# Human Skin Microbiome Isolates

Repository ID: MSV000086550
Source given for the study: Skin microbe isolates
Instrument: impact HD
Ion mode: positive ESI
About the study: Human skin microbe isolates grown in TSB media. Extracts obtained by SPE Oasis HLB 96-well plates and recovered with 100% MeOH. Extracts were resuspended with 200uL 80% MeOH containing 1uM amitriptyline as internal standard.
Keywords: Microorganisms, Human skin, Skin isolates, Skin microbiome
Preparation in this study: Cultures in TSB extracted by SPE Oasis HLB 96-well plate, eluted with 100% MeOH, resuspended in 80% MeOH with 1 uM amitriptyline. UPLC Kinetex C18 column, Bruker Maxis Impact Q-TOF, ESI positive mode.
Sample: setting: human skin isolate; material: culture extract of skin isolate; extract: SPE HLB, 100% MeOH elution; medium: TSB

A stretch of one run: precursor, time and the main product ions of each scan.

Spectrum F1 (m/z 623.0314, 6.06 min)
high, > 20 %: 393.9626,455.9828,475.9899,477.9852,540.0038,558.0150,623.0312
mid, 5–20 %: 287.9347,289.9318,331.9433,351.9517,413.9694,415.9647,457.9781,541.0070
low, ≤ 5 %: 269.9228,290.9145,333.9388,353.9466,373.9562,395.9576,478.9846

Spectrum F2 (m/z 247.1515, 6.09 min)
high, > 20 %: 120.0539,124.0587,148.0614
mid, 5–20 %: 70.0271,98.0286,103.0239,107.0302,154.0491,165.0907,189.0930
low, ≤ 5 %: 125.0633

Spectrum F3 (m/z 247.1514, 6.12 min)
high, > 20 %: 120.0524,124.0594,154.0505
mid, 5–20 %: 98.0297,103.0232,125.0642,148.0626,153.0423,165.0916
low, ≤ 5 %: 70.0293,107.0329,189.0920

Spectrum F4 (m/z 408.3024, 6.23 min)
high, > 20 %: 164.0824,178.0989,206.1328,250.1635,266.1576
mid, 5–20 %: 80.9846,93.9945,108.0120,122.0306,136.0468,150.0653,179.1049,192.1157,221.1587,248.1474,251.1652
low, ≤ 5 %: 81.9884,95.0018,123.0367,406.2882

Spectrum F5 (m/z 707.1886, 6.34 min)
high, > 20 %: 707.1890
mid, 5–20 %: 523.4727,524.4702,537.4856
low, ≤ 5 %: 123.0913,137.1079,184.0516,299.2459,312.2471,353.2582,381.2944,509.4510,538.4847,559.1308

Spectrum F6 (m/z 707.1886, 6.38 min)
high, > 20 %: 707.1873
mid, 5–20 %: 523.4694,537.4863
low, ≤ 5 %: 80.9151,109.0712,123.0893,312.2433,356.0638,381.2917,524.4681,538.4874

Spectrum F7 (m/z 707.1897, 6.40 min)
high, > 20 %: 523.4702,707.1887
mid, 5–20 %: 299.2472,524.4722,537.4849,705.5135
low, ≤ 5 %: 123.0888,184.0539,300.2479,312.2417,355.0728,377.3063,538.4926

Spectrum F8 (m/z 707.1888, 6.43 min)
high, > 20 %: 523.4718,524.4737,537.4879,707.1954
mid, 5–20 %: 81.0372,123.0892,194.9860,299.2480,312.2393,509.4510,538.4792,704.5624,705.5078

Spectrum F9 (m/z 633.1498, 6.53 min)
high, > 20 %: 633.1500
mid, 5–20 %: 357.0569
low, ≤ 5 %: 223.0520,224.0455,225.0456,226.0274,227.0254,284.9966,286.9983,300.0507,301.0475,355.0590,356.0673,361.0175,373.0916

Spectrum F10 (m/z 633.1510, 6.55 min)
high, > 20 %: 633.1509
mid, 5–20 %: 357.0588
low, ≤ 5 %: 223.0465,224.0447,225.0280,226.0264,281.0403,283.0399,284.9982,286.9983,299.0500,301.0485,355.0598,356.0611,358.0568,359.0186,360.0216,361.0157,371.0963,372.0990,373.0896,374.0840

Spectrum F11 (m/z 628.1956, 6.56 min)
high, > 20 %: 223.0463,225.0275,284.9976,299.0497,355.0599,356.0609,359.0190,371.0922
mid, 5–20 %: 73.0118,149.0207,167.0325,224.0472,266.9862,281.0383,285.9974,297.0705,300.0509,303.0074,341.0068,357.0586,360.0201,372.0960

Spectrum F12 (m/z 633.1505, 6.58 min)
high, > 20 %: 633.1494
mid, 5–20 %: 286.9945,355.0610,357.0594
low, ≤ 5 %: 73.0109,223.0467,224.0455,225.0280,226.0266,227.0268,266.9857,281.0372,284.9971,285.9999,299.0497,300.0519,301.0481,356.0614,358.0588,359.0197,361.0171,373.0931

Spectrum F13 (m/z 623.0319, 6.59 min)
high, > 20 %: 393.9632,475.9891,477.9856,540.0038,558.0156,623.0317
mid, 5–20 %: 289.9304,331.9439,351.9524,355.0622,373.9548,413.9717,415.9663,455.9826,457.9792,541.0043
low, ≤ 5 %: 269.9223,287.9341,353.9463

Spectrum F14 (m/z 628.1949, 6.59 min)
high, > 20 %: 223.0466,225.0254,284.9978,299.0500,355.0615,356.0616,357.0588,359.0190
mid, 5–20 %: 73.0118,167.0333,224.0464,226.0270,266.9857,281.0378,285.9998,300.0498,301.0478,303.0071,341.0103,360.0202,371.0908,372.0911

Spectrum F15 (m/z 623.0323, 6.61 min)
high, > 20 %: 393.9646,455.9830,475.9890,477.9860,540.0045,558.0155,623.0316
mid, 5–20 %: 269.9222,289.9303,331.9439,351.9525,355.0618,413.9708,415.9661,457.9781,541.0075
low, ≤ 5 %: 125.9644,291.9253,309.9402,329.9479,333.9385,395.9599

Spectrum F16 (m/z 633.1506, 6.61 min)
high, > 20 %: 633.1502
mid, 5–20 %: 223.0455,299.0516,301.0483,355.0617,356.0600,357.0587
low, ≤ 5 %: 167.0325,225.0320,226.0275,227.0238,282.0420,284.9965,285.9974,286.9970,300.0511,305.0101,358.0594,359.0196,361.0210,375.0766,431.0840

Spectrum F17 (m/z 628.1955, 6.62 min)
high, > 20 %: 223.0461,225.0289,284.9982,299.0508,355.0605,356.0638,359.0232
mid, 5–20 %: 147.0392,167.0349,224.0465,227.0085,266.9834,281.0410,286.9898,300.0494,311.2803,357.0626,360.0267,371.0934,372.0912,373.0816,625.0348

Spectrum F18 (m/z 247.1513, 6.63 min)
high, > 20 %: 124.0597,148.0621
mid, 5–20 %: 98.0288,107.0304,120.0525,154.0510,165.0910
low, ≤ 5 %: 83.0266,103.0240,125.0601,149.0674

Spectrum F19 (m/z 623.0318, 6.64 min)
high, > 20 %: 393.9642,455.9816,475.9890,477.9855,540.0039,558.0143,623.0321
mid, 5–20 %: 289.9303,290.9170,331.9443,351.9508,413.9703,415.9661,457.9795,541.0076
low, ≤ 5 %: 269.9222,287.9349,291.9275,329.9495,333.9406,353.9473,620.4145

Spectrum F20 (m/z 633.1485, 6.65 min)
high, > 20 %: 633.1487
mid, 5–20 %: 284.9963,286.9946,299.0490,355.0645,357.0618,358.0650,361.0221,631.4863

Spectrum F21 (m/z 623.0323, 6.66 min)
high, > 20 %: 393.9637,455.9823,475.9895,477.9855,540.0045,558.0158,623.0317
mid, 5–20 %: 287.9351,289.9307,290.9161,331.9441,351.9510,353.9466,413.9713,415.9656,457.9788,541.0077,620.4105
low, ≤ 5 %: 269.9226,329.9486,333.9388,373.9572

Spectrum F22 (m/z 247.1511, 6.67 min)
high, > 20 %: 124.0595,148.0623
mid, 5–20 %: 120.0525,125.0626,154.0492,165.0912
low, ≤ 5 %: 98.0304,107.0307,149.0638,155.0500,189.0911

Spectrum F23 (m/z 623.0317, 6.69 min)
high, > 20 %: 393.9639,475.9907,477.9851,540.0040,558.0148,623.0316
mid, 5–20 %: 289.9294,331.9445,351.9506,413.9704,415.9658,455.9826,457.9778,541.0054
low, ≤ 5 %: 125.9642,269.9236,290.9151,329.9468,333.9395,353.9464,373.9565,620.4106

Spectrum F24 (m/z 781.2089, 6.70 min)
high, > 20 %: 781.2092
mid, 5–20 %: 184.0545
low, ≤ 5 %: 298.0706,299.0480,355.0600,413.2552,523.4720

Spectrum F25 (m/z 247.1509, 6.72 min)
high, > 20 %: 124.0593,148.0623
mid, 5–20 %: 98.0287,107.0304,120.0518,154.0497,165.0919,172.0909
low, ≤ 5 %: 65.9969,70.0283,83.0274,125.0636,189.0943,217.1128

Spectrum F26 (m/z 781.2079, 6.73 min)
high, > 20 %: 781.2081
mid, 5–20 %: 184.0526
low, ≤ 5 %: 355.0576,356.0539,360.0329,393.2903,413.2605,523.4711,634.1418

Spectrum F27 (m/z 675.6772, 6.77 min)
high, > 20 %: 321.3047,338.3320,339.3356
mid, 5–20 %: 97.0696,121.0732,135.0908,149.1088,303.2937,322.3084
low, ≤ 5 %: 109.0711,111.0874,114.0635,123.0901,128.0798,139.0858,142.0982,156.1159,163.1243,184.1494,198.1678,226.2012,304.2974

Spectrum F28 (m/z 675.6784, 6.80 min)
high, > 20 %: 321.3045,338.3313,339.3354
mid, 5–20 %: 83.0527,97.0707,109.0717,111.0873,114.0623,121.0727,135.0916,149.1092,303.2921,304.2965
low, ≤ 5 %: 95.0535,125.1053,128.0805,137.1065,142.0974,156.1154,240.2149,268.2502,322.3096

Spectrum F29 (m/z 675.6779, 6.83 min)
high, > 20 %: 321.3049,338.3323,339.3349
mid, 5–20 %: 97.0698,149.1074,163.1252,303.2938,322.3080
low, ≤ 5 %: 83.0514,95.0532,109.0715,111.0887,114.0626,121.0727,128.0795,135.0910,142.0977,156.1142,170.1329,198.1659,226.1971,304.2964

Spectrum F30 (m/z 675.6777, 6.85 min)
high, > 20 %: 303.2925,321.3047,338.3318,339.3355
mid, 5–20 %: 83.0517,97.0699,109.0725,111.0867,114.0626,121.0730,128.0801,135.0904,139.0850,149.1077,163.1255,184.1481,322.3075
low, ≤ 5 %: 95.0537,123.0896,125.1051,142.0976,304.2974

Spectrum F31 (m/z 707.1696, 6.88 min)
high, > 20 %: 707.1700
mid, 5–20 %: 355.0607,356.0620,357.0565,523.4696
low, ≤ 5 %: 223.0448,224.0470,225.0280,284.9960,285.9951,286.9957,299.0480,299.2489,300.0486,301.0445,358.0612,359.0200,360.0211,361.0161,430.0794,431.0818,524.4770

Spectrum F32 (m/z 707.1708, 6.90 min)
high, > 20 %: 707.1696
mid, 5–20 %: 355.0602,356.0624,357.0594
low, ≤ 5 %: 167.0326,223.0465,225.0396,284.9989,285.9979,286.9928,299.0500,300.0514,301.0460,358.0595,359.0182,360.0214,361.0155,371.0933,373.0907,431.0772,523.4698,537.4835

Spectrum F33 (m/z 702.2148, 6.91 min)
high, > 20 %: 223.0462,284.9974,299.0500,355.0606,356.0619,357.0587,359.0206,371.0932
mid, 5–20 %: 73.0116,167.0331,225.0257,281.0382,285.9981,297.0695,300.0523,301.0491,341.0087,360.0219,361.0186,372.0914,429.0807,430.0804

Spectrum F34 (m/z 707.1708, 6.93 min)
high, > 20 %: 707.1709
mid, 5–20 %: 355.0601,357.0595
low, ≤ 5 %: 149.0204,167.0329,223.0470,224.0460,225.0414,281.0392,285.9939,286.9952,299.0500,300.0535,301.0452,356.0613,358.0576,359.0195,360.0201,361.0166,431.0833,523.4687,537.4872

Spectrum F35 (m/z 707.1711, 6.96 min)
high, > 20 %: 707.1698
mid, 5–20 %: 284.9938,299.0493,299.2457,300.0490,355.0614,357.0574,373.0906,523.4700,537.4825,551.3289
low, ≤ 5 %: 120.9380,194.9828,223.0480,284.8013,301.0440,356.0611,359.0219,361.0164,431.0822,524.4720,705.4852

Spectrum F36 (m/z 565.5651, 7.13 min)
high, > 20 %: 282.2663,299.2919,310.3001,311.3026
mid, 5–20 %: 281.2835,283.2690,284.2847,300.2957,309.3124,312.3099,327.3245,328.3393,565.5718
low, ≤ 5 %: 563.3643

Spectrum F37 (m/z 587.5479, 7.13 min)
high, > 20 %: 587.5473
mid, 5–20 %: 558.0143
low, ≤ 5 %: 437.1843,438.1883,455.9849,584.2737,585.4372,585.4814

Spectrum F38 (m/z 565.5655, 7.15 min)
high, > 20 %: 282.2664,299.2933,310.3000,311.3008
mid, 5–20 %: 281.2809,283.2678,284.2799,309.3152,327.3248,565.5652
low, ≤ 5 %: 300.2989,312.3129,328.3307,563.2859,563.3660

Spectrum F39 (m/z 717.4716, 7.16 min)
high, > 20 %: 194.9835,299.2466,401.2031,419.2110,577.5216,717.4697
mid, 5–20 %: 109.0753,195.9850,300.2542,381.2850,420.2151,493.2544,495.2573,523.4707,551.3237,551.4985,578.5261,607.3841,663.4543,699.4586,715.4464

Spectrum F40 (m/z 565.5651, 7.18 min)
high, > 20 %: 282.2662,310.2992,311.3008
mid, 5–20 %: 281.2811,283.2722,299.2951,309.3168,312.3057,327.3260
low, ≤ 5 %: 284.2819,300.2994,328.3304,565.5590

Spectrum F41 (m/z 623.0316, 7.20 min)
high, > 20 %: 393.9631,475.9896,477.9855,540.0038,558.0147,623.0320
mid, 5–20 %: 289.9301,331.9449,351.9524,353.9476,413.9709,415.9665,455.9821,457.9798,541.0074
low, ≤ 5 %: 125.9642,269.9233,311.9377,333.9409,373.9576,395.9594,478.9819

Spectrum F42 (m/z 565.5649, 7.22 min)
high, > 20 %: 282.2662,299.2940,310.2993,311.3018,327.3257
mid, 5–20 %: 281.2799,283.2676,300.2955,309.3144,328.3290
low, ≤ 5 %: 284.2783,312.3144,565.5596

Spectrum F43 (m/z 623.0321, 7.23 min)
high, > 20 %: 393.9620,475.9902,477.9865,540.0041,558.0159,623.0313
mid, 5–20 %: 269.9225,289.9299,331.9431,351.9525,413.9704,415.9656,455.9835,457.9786,541.0062
low, ≤ 5 %: 274.9213,287.9354,291.9262,311.9366,329.9510,353.9466

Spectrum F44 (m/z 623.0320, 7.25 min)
high, > 20 %: 393.9630,475.9896,477.9846,540.0037,558.0161,623.0322
mid, 5–20 %: 289.9300,331.9437,351.9506,353.9473,413.9717,415.9666,455.9836,457.9780,541.0072
low, ≤ 5 %: 125.9643,269.9242,287.9336,290.9145,333.9396,373.9554,559.0173

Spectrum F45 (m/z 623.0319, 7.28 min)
high, > 20 %: 393.9634,475.9897,477.9841,540.0035,558.0148,623.0322
mid, 5–20 %: 289.9312,331.9436,351.9503,413.9713,415.9664,455.9826,457.9772,541.0081
low, ≤ 5 %: 269.9231,290.9141,291.9282,311.9353,353.9484,373.9566,395.9609,478.9858

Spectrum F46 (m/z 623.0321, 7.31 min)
high, > 20 %: 393.9630,455.9829,475.9900,477.9855,540.0040,558.0152,623.0314
mid, 5–20 %: 289.9306,331.9441,351.9510,373.9572,395.9604,413.9699,415.9667,457.9801,541.0052
low, ≤ 5 %: 269.9226,290.9169,329.9484,333.9406,352.9343,353.9449

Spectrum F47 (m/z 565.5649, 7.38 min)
high, > 20 %: 282.2667,310.2995
mid, 5–20 %: 281.2831,283.2694,284.2850,299.2933,309.3152,311.3037,327.3260,328.3297,565.5715
low, ≤ 5 %: 107.9364,282.2265,285.2854,300.2913,312.3113

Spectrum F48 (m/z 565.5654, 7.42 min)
high, > 20 %: 282.2666,310.3009,311.3017,327.3262
mid, 5–20 %: 281.2833,283.2706,299.2923,300.2961,309.3176,565.5668
low, ≤ 5 %: 197.0548,284.2807,328.3320

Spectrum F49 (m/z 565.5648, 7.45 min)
high, > 20 %: 282.2657,283.2679,299.2950,310.2998,311.3008
mid, 5–20 %: 281.2823,309.3145,327.3265
low, ≤ 5 %: 284.2781,300.2984,312.3101,328.3281,563.3739,565.5660

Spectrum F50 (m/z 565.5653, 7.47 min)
high, > 20 %: 282.2657,283.2684,310.2990,311.3027,327.3259
mid, 5–20 %: 281.2815,299.2941,309.3131,328.3346,565.5699
low, ≤ 5 %: 284.2758,284.8027,300.2976,312.3127

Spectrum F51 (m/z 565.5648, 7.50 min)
high, > 20 %: 282.2673,310.2997,311.3038
mid, 5–20 %: 281.2840,283.2675,299.2952,300.2993,309.3154,327.3271,328.3317
low, ≤ 5 %: 284.2764,312.3053,565.5641

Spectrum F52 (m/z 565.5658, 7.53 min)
high, > 20 %: 282.2660,310.2982
mid, 5–20 %: 281.2795,283.2679,284.2787,299.2925,300.2941,309.3135,311.3008,327.3276,565.5660
low, ≤ 5 %: 312.3090,328.3342,563.3741

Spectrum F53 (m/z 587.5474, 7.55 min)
high, > 20 %: 587.5467
low, ≤ 5 %: 310.2963,437.1921,558.0164

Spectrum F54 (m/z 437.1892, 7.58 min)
high, > 20 %: 437.1873
mid, 5–20 %: 184.8650,267.0982,435.2678
low, ≤ 5 %: 105.0374,303.1074

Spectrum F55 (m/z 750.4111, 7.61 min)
high, > 20 %: 709.3829,710.3873,711.3800,712.3839
low, ≤ 5 %: 423.1831,693.3438,713.3870,750.4089

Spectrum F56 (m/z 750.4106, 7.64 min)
high, > 20 %: 709.3828,710.3871,711.3823
mid, 5–20 %: 712.3810
low, ≤ 5 %: 693.3493,695.3519,713.3876

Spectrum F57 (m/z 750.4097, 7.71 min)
high, > 20 %: 709.3826,710.3865,711.3820
mid, 5–20 %: 712.3860
low, ≤ 5 %: 619.3607,693.3506,713.3933

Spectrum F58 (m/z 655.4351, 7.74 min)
high, > 20 %: 445.2665,460.2910,461.2939,655.4327
mid, 5–20 %: 297.2636,417.2369,446.2684,462.2937
low, ≤ 5 %: 184.8687,228.1283,283.2499,343.2118,444.2967,447.2715,478.3079,479.3012

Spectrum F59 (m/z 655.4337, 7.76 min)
high, > 20 %: 445.2690,460.2912,461.2938,655.4343
mid, 5–20 %: 417.2333,446.2732,462.2961
low, ≤ 5 %: 283.2477,297.2592,443.2883,478.2995,496.2651,607.3839

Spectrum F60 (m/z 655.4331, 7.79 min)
high, > 20 %: 445.2655,460.2905,461.2922,655.4312
mid, 5–20 %: 283.2526,446.2679,462.2989
low, ≤ 5 %: 244.1224,255.1190,311.2959,551.3241,559.4509
